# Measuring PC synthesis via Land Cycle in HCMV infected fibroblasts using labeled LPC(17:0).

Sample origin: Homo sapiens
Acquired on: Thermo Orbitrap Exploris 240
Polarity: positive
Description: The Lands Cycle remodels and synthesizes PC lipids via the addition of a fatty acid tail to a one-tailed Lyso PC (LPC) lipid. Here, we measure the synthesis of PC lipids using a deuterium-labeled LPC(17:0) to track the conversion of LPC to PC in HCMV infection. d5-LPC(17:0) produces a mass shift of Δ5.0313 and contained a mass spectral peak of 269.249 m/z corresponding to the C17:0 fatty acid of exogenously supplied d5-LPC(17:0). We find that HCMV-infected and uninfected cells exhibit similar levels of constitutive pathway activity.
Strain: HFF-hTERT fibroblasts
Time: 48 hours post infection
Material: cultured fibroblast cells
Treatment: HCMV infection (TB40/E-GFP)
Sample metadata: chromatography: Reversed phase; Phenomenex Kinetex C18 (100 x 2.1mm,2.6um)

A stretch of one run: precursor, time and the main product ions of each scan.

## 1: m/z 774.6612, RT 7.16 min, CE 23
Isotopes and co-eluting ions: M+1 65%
strong (>30%): 774.6608
medium (5-30%): 184.0731 601.5246
weak (<5%): 336.7177 581.9692 340.3184

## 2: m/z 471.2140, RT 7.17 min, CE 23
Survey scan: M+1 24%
strong (>30%): 471.2137
medium (5-30%): 237.1339 405.3216
weak (<5%): 52.9775 190.0020

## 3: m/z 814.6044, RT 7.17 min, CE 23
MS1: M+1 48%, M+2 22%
strong (>30%): 339.2892 603.5334
medium (5-30%): 629.5497 265.2523 515.3217
weak (<5%): 654.2783 649.2712 697.8979 226.1222 441.2888 115.9612 187.1402

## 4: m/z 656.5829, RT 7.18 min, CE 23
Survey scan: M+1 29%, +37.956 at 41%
strong (>30%): 572.3737 150.3492 301.9250 137.0939 205.6246 168.5805 76.4549 70.7125 181.4087 84.5110 88.8464

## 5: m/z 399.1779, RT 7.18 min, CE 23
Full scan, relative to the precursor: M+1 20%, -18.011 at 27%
strong (>30%): 399.1776
weak (<5%): 134.1174 380.3520 381.3554 191.8955 255.8645 166.1126 99.9358 77.9341

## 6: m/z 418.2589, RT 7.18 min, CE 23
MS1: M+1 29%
strong (>30%): 418.2589 84.0630 61.0639 174.9269 72.9367

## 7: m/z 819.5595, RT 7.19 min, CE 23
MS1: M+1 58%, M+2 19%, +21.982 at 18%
strong (>30%): 819.5590
weak (<5%): 634.5872 88.9779 537.3035 106.9993

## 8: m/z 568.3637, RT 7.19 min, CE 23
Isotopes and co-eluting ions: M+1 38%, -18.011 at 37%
strong (>30%): 67.0865 449.3223 355.2580 109.9744 85.8695 165.8241

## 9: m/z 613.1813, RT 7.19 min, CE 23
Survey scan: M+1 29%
strong (>30%): 357.0667 356.0679 358.0682 296.7236 467.4365 292.7032 100.0249 347.3811 328.0650 355.9502 214.7600

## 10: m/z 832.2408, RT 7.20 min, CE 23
strong (>30%): 355.0698 299.0617 415.0376
medium (5-30%): 429.0873 202.0888 239.0954 359.0291 503.1075 281.0527 221.0851 428.2191 384.1798 667.2239

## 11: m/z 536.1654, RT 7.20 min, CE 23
strong (>30%): 299.0618 281.0513 415.0377
medium (5-30%): 503.1076 286.2344 237.9863 282.0693 475.3235 209.0105 279.2218 245.0640 143.9807

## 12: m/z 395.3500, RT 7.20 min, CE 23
strong (>30%): 395.3506
medium (5-30%): 358.2151 307.1851
weak (<5%): 368.7340 237.8590 307.0571
